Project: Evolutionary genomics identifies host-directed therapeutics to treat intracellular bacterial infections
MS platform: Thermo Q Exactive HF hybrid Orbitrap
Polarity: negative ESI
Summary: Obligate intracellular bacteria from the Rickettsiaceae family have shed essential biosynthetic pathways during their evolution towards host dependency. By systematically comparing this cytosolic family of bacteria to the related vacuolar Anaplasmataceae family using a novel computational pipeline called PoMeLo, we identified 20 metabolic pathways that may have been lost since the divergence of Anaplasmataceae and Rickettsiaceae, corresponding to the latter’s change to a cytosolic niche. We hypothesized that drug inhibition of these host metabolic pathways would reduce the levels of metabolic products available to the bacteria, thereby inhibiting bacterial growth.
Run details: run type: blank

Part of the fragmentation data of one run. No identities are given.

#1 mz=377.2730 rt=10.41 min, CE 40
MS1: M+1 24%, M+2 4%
[
(301.7783, 100)
(61.9870, 43)
(203.9905, 39)
(180.1860, 33)
(75.9726, 31)
(51.9444, 30)
(96.0268, 28)
]

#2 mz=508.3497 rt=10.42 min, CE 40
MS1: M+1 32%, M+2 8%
[
(61.9871, 100)
(301.7780, 20)
(236.7633, 18)
(61.4850, 18)
(64.5910, 16)
(52.2426, 16)
]

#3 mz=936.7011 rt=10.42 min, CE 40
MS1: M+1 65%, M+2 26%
[
(301.7967, 100)
(186.6188, 54)
(547.1104, 52)
(101.7535, 47)
(385.6125, 47)
]

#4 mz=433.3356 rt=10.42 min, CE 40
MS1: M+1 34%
[
(59.0126, 100)
(301.7825, 26)
(144.9778, 17)
(400.8864, 16)
(256.9275, 14)
]

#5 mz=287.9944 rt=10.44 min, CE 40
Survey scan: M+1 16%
[
(59.0126, 100)
(227.9731, 9)
(203.9722, 8)
(192.8210, 5)
(279.2657, 5)
(128.9134, 5)
]

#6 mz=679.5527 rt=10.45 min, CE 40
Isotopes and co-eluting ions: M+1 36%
[
(59.0128, 100)
(301.7918, 61)
(121.0734, 27)
(440.3683, 24)
(52.9943, 24)
]

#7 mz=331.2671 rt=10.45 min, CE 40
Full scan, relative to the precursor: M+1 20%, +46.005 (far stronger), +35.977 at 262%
[
(331.2677, 100)
(313.2572, 16)
(301.7868, 14)
(295.2470, 13)
(64.9550, 9)
(60.9738, 9)
(290.9185, 8)
(226.7382, 8)
]

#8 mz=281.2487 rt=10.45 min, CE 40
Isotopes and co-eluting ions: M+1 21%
[
(281.2484, 100)
(70.3103, 1)
]

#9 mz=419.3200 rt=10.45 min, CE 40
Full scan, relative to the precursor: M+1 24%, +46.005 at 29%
[
(301.7900, 100)
(59.0126, 56)
(168.1917, 24)
(75.9441, 22)
(127.8607, 22)
(54.0032, 21)
]

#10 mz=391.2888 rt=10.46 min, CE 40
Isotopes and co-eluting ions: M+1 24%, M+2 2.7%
[
(59.0125, 100)
(331.2672, 2)
]

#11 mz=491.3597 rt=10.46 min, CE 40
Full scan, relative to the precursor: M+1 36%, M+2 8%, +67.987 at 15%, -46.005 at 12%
[
(301.7771, 100)
(301.8112, 74)
(59.1662, 64)
(139.3098, 56)
(80.4633, 54)
(87.0889, 49)
(76.2442, 49)
(102.4544, 47)
(67.2029, 46)
(64.8726, 45)
]

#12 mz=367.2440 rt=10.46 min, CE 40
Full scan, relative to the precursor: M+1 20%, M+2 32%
[
(128.3820, 100)
(93.7202, 94)
(129.2813, 94)
(225.2903, 92)
(80.6790, 88)
]
